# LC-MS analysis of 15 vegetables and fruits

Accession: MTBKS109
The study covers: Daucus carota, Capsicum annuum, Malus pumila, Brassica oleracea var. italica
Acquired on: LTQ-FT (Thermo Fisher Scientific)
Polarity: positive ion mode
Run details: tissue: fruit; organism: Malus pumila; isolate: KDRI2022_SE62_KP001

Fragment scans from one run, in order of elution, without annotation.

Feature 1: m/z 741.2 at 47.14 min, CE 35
723.2, 5
599.6, 4
591.2, 2
589.1, 9
586.0, 2
572.3, 4
571.3, 6
451.0, 87
421.3, 3
301.1, 100
283.1, 16
255.1, 5

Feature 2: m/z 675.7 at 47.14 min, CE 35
666.5, 43
658.0, 28
657.1, 59
647.7, 14
638.9, 24
629.4, 34
595.6, 30
591.7, 17
584.2, 30
544.3, 14
543.0, 100
524.1, 25
505.1, 31
495.3, 13
493.2, 15
483.1, 17
477.0, 16
191.3, 14

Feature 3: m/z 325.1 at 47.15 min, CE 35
307.1, 3
288.9, 7
269.2, 20
268.2, 100
212.1, 3

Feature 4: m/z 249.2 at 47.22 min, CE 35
231.0, 15
221.1, 3
213.0, 3
203.0, 4
193.1, 5
175.0, 9
173.0, 100
135.0, 2
133.0, 3
116.9, 15
114.8, 28
100.9, 5

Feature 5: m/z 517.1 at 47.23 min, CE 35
502.9, 10
500.4, 15
499.3, 100
498.5, 12
487.1, 27
481.4, 15
471.3, 20
470.5, 14
403.1, 12
355.2, 14
352.1, 11
337.1, 58
329.3, 8
327.6, 7
325.1, 19
310.4, 10
307.1, 14
163.2, 14

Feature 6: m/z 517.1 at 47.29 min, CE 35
499.1, 100
487.8, 18
487.2, 15
481.2, 7
472.4, 5
471.2, 6
469.5, 7
456.5, 6
453.8, 10
428.6, 7
401.4, 5
399.2, 5
354.6, 14
337.1, 42
325.2, 9
253.4, 7
239.1, 9
201.1, 11

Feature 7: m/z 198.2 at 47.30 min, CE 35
180.1, 37
163.1, 19
134.9, 15
128.0, 29
125.0, 24
121.0, 52
113.9, 23
110.8, 35
107.0, 63
100.0, 33
96.9, 84
94.9, 45
92.9, 41
86.0, 19
82.8, 100
81.0, 36
71.9, 24
68.9, 48

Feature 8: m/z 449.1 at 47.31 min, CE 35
431.2, 2
303.2, 14
287.0, 100

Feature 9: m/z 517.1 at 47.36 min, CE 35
499.2, 100
487.2, 7
481.4, 3
472.4, 9
471.6, 8
462.1, 5
459.2, 5
456.3, 7
423.0, 4
419.3, 4
404.6, 3
365.1, 4
352.1, 6
337.2, 20
335.1, 4
327.2, 4
261.0, 4
193.1, 4

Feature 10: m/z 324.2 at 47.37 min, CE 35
268.1, 100
212.1, 3

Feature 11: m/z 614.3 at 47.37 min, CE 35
597.0, 80
595.7, 100
585.9, 34
578.1, 33
567.9, 30
552.9, 39
545.5, 38
534.7, 31
523.8, 31
435.4, 40
411.2, 30
371.2, 36
368.2, 37
338.3, 39
322.8, 36
313.0, 32
312.3, 49
241.1, 31

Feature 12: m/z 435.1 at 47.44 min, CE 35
417.2, 5
416.4, 2
399.1, 5
345.1, 4
303.1, 100
273.2, 7

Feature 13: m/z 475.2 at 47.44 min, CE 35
475.0, 37
465.7, 19
457.3, 100
439.2, 22
431.1, 29
430.2, 13
414.5, 22
387.3, 58
373.6, 12
358.6, 20
343.2, 70
341.0, 13
325.1, 12
303.0, 22
297.4, 20
293.4, 17
284.2, 12
249.5, 19

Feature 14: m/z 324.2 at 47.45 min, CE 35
268.1, 100
212.1, 3

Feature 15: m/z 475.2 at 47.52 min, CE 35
475.1, 47
465.8, 18
457.9, 38
457.2, 100
441.4, 18
439.1, 51
431.4, 18
428.8, 86
423.3, 20
402.3, 27
343.2, 71
307.3, 24
283.2, 19
280.1, 27
271.3, 25
257.3, 25
225.1, 21
210.7, 21

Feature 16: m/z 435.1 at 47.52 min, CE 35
417.3, 5
416.4, 3
399.3, 5
387.2, 2
345.2, 4
303.1, 100
273.1, 9

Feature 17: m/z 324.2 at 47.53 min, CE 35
268.1, 100
212.0, 4

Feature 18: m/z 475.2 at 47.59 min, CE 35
457.2, 100
447.4, 15
431.0, 24
401.5, 76
389.3, 20
388.2, 32
387.2, 20
367.3, 35
362.5, 16
353.5, 20
343.1, 28
325.2, 11
323.3, 19
313.4, 12
308.5, 19
269.1, 21
221.0, 12
168.7, 13

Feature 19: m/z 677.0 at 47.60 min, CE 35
659.1, 42
650.2, 5
645.0, 15
631.1, 17
630.2, 6
617.0, 4
614.8, 6
587.2, 9
538.1, 7
523.6, 5
522.3, 100
520.5, 39
492.3, 8
490.4, 13
398.5, 5
369.2, 12
336.0, 6
271.2, 7

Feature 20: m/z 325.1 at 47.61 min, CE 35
307.1, 4
288.8, 9
271.1, 2
269.2, 21
268.1, 100
253.1, 3
212.0, 3

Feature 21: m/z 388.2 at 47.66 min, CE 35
371.0, 89
370.3, 100
369.0, 12
352.2, 6
347.0, 3
346.2, 6
343.4, 3
328.3, 6
325.1, 4
307.4, 4
298.1, 4
295.2, 3
269.1, 3
241.9, 4
227.1, 6
209.1, 97
196.9, 3
191.1, 4

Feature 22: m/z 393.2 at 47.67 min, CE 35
383.6, 15
375.3, 100
374.3, 28
357.3, 10
347.1, 15
330.2, 9
329.5, 12
303.1, 19
280.1, 14
273.2, 12
257.0, 19
231.1, 41
202.9, 53
185.0, 19
166.9, 23
150.9, 14
149.9, 21
149.0, 49

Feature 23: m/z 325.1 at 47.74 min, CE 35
307.2, 4
288.8, 9
271.0, 2
269.2, 21
268.2, 100
253.1, 3
212.0, 4

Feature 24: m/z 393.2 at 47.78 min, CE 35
376.3, 13
375.3, 100
374.3, 33
357.1, 13
348.8, 11
329.2, 11
303.0, 13
280.2, 25
279.1, 9
273.1, 20
257.2, 10
231.1, 57
203.1, 51
184.9, 21
166.9, 10
149.9, 41
148.9, 41
117.9, 16

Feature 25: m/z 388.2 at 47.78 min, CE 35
378.4, 4
371.1, 75
370.3, 95
360.5, 3
353.0, 3
352.1, 4
345.1, 6
342.7, 13
324.8, 5
314.3, 5
307.1, 4
297.9, 11
296.5, 4
241.3, 4
224.7, 6
209.1, 100
191.0, 9
169.0, 4

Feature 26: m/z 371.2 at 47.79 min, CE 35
355.7, 6
354.9, 7
353.9, 9
353.2, 100
335.4, 12
330.0, 6
327.1, 11
325.3, 12
309.1, 11
305.1, 8
283.2, 9
281.0, 10
239.1, 6
220.9, 6
209.1, 17
191.1, 6
177.2, 7
133.0, 17

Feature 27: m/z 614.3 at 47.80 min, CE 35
596.3, 100
587.5, 74
554.5, 62
532.8, 43
527.2, 52
525.5, 48
512.1, 77
452.2, 62
420.2, 83
384.4, 29
347.1, 23
342.2, 55
310.1, 42
305.5, 23
256.3, 47
243.1, 31
225.3, 27
177.0, 31

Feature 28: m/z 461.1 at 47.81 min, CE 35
443.4, 19
441.3, 4
427.6, 5
425.2, 23
407.1, 4
370.8, 8
365.1, 5
341.4, 9
329.6, 5
310.5, 5
303.0, 4
299.1, 100
285.2, 5
251.2, 7
231.0, 4
225.4, 5
206.9, 4
193.0, 4

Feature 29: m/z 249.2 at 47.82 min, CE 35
231.1, 23
220.8, 5
203.0, 4
193.1, 5
188.9, 4
175.0, 11
173.0, 100
157.1, 2
133.0, 3
116.9, 16
114.9, 35
101.0, 5

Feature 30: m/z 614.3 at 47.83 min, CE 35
597.6, 72
596.3, 43
583.1, 76
565.5, 98
553.9, 57
533.2, 32
523.9, 64
473.4, 77
459.7, 33
453.4, 37
452.2, 56
451.3, 26
434.4, 56
398.3, 94
397.3, 44
349.5, 100
250.3, 41
203.4, 34

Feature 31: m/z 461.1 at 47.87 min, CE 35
451.7, 2
443.4, 8
442.7, 8
425.2, 6
416.3, 3
415.2, 4
394.9, 3
387.3, 3
341.3, 3
313.2, 2
299.2, 100
269.2, 2
267.2, 2
234.9, 2
225.2, 3
193.1, 3
191.1, 2

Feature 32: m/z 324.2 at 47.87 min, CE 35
268.2, 100
212.0, 3

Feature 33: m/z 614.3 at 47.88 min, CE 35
597.1, 24
596.4, 36
578.2, 29
573.4, 32
567.7, 56
553.8, 67
533.8, 28
530.2, 100
528.9, 45
524.5, 76
504.3, 21
460.6, 37
456.2, 21
453.4, 48
452.8, 78
376.1, 39
251.1, 21
193.2, 28

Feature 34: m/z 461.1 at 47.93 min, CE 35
451.6, 5
443.2, 8
442.6, 4
426.1, 2
425.3, 2
416.3, 5
415.3, 9
412.5, 2
399.3, 3
395.0, 3
390.7, 3
385.5, 3
341.2, 3
329.2, 3
299.1, 100
293.1, 5
213.4, 4
193.0, 3

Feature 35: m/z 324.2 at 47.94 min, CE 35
268.2, 100
212.1, 3

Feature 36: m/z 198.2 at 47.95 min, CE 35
180.1, 35
163.1, 12
128.0, 31
125.0, 13
121.0, 46
114.0, 33
110.9, 24
109.0, 15
106.9, 50
100.0, 22
96.8, 100
94.9, 38
92.9, 29
85.8, 13
82.8, 91
80.8, 43
78.9, 26
68.9, 39

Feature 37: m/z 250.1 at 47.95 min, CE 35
233.0, 4
232.1, 100
227.0, 4
222.0, 3
214.2, 3
209.0, 23
204.2, 3
189.1, 4
188.1, 3
174.0, 13
172.9, 76
128.9, 18
121.9, 69
115.8, 3
111.0, 65
105.0, 6
103.9, 64
77.9, 17

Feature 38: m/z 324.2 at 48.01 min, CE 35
268.2, 100
212.1, 4

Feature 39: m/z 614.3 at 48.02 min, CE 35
606.2, 48
596.3, 100
578.2, 49
572.7, 24
569.0, 23
546.9, 17
543.8, 18
541.7, 30
537.4, 19
508.6, 32
485.2, 20
479.1, 17
467.1, 31
452.3, 32
435.0, 23
356.1, 22
349.4, 18
327.0, 32

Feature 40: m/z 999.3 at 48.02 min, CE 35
981.2, 12
966.2, 17
914.1, 60
913.0, 51
867.4, 13
861.3, 13
857.3, 13
847.3, 13
829.3, 19
711.1, 100
701.4, 12
603.3, 50
577.1, 97
458.5, 12
425.0, 16
324.1, 33
303.1, 30
289.3, 25

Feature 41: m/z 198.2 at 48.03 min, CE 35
180.0, 26
128.1, 28
125.0, 21
121.0, 51
113.9, 47
110.9, 38
106.9, 61
100.0, 35
97.0, 100
94.9, 47
93.0, 40
85.9, 20
82.9, 94
80.9, 48
78.9, 21
71.9, 28
68.9, 66
66.8, 25

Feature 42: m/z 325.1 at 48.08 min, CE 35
307.1, 3
288.8, 9
271.1, 2
269.2, 20
268.2, 100
212.1, 4

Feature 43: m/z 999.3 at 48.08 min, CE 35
847.0, 63
829.3, 68
827.8, 49
825.1, 46
711.0, 66
703.4, 63
589.1, 40
576.9, 100
559.2, 84
518.6, 29
458.4, 29
451.3, 46
425.2, 24
423.4, 46
408.7, 43
297.2, 59
287.2, 30
285.1, 52

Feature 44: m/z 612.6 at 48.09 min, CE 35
594.7, 100
590.7, 20
587.7, 27
579.8, 22
576.8, 20
559.9, 37
553.6, 20
514.9, 22
508.8, 41
473.4, 21
451.2, 20
433.4, 34
367.9, 20
363.1, 22
342.9, 62
305.4, 23
302.3, 23
221.2, 21

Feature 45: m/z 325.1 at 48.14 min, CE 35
307.2, 3
288.9, 9
271.0, 3
269.1, 22
268.1, 100
212.1, 4

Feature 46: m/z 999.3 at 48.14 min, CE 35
943.3, 12
922.8, 14
921.3, 27
847.2, 19
829.1, 29
783.3, 13
753.3, 14
711.1, 48
709.2, 9
700.4, 14
697.2, 29
693.2, 26
583.1, 12
577.1, 100
559.5, 24
433.2, 23
421.4, 14
419.1, 23

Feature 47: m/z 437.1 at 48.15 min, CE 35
419.2, 100
401.1, 14
390.9, 13
383.2, 18
371.0, 6
353.1, 5
341.2, 24
317.2, 40
299.1, 10
275.1, 24

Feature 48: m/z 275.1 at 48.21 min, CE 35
257.1, 2
169.0, 39
148.8, 32
126.9, 19
106.9, 100

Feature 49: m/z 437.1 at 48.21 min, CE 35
419.1, 100
401.1, 14
383.1, 24
371.1, 7
353.2, 4
341.2, 25
317.1, 45
299.1, 7
275.1, 27

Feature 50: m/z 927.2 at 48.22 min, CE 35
765.0, 60
653.1, 8
645.2, 2
603.2, 32
602.5, 25
491.0, 100
430.9, 3
412.9, 2
371.1, 9
328.9, 14

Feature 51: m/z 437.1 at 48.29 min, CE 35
419.2, 100
401.1, 14
383.2, 21
371.1, 8
365.2, 4
353.2, 4
341.2, 20
317.1, 43
299.2, 7
275.1, 26

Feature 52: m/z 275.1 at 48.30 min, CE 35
258.1, 3
170.0, 29
169.0, 29
149.9, 36
148.8, 21
127.9, 13
126.9, 19
107.9, 64
106.9, 100

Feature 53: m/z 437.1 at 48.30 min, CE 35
420.1, 100
419.1, 62
402.2, 14
401.1, 7
384.2, 22
383.1, 12
372.1, 6
371.1, 5
365.6, 2
354.3, 4
342.1, 17
341.1, 13
318.2, 33
317.1, 33
300.2, 9
299.2, 7
276.1, 13
275.1, 13

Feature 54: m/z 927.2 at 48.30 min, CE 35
765.1, 44
764.4, 6
747.2, 2
652.8, 8
603.1, 47
602.1, 6
491.1, 100
490.0, 5
371.1, 8
329.0, 14

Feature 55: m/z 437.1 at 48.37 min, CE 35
420.2, 85
419.1, 100
402.1, 7
401.1, 11
384.2, 18
383.2, 15
372.0, 3
371.0, 5
366.3, 2
354.3, 3
342.2, 18
341.1, 20
318.2, 31
317.1, 50
300.1, 6
299.0, 7
276.1, 10
275.1, 16

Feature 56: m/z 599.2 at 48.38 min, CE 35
581.0, 23
563.2, 9
545.3, 3
461.2, 2
437.1, 100
436.4, 5
419.3, 33
401.2, 7
383.2, 10
353.0, 2
341.1, 7
317.2, 18
275.0, 15

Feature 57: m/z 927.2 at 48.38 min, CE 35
764.9, 81
653.4, 4
652.7, 6
603.2, 52
602.3, 16
533.0, 2
491.2, 100
490.5, 11
431.1, 3
371.1, 9
329.2, 10

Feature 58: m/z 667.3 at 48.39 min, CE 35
649.2, 4
635.4, 100
617.3, 12
607.2, 3
591.3, 3
575.4, 2
510.2, 63
496.1, 7
478.2, 12
452.4, 21
401.3, 3

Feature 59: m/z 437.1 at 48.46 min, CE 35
420.1, 100
419.2, 64
402.2, 18
401.1, 6
384.2, 24
383.1, 9
372.0, 6
371.1, 3
366.1, 2
354.2, 4
342.2, 25
341.1, 16
318.1, 35
317.1, 35
300.1, 6
299.1, 8
276.1, 18
275.0, 13

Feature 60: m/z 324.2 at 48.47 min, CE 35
268.2, 100
212.0, 3
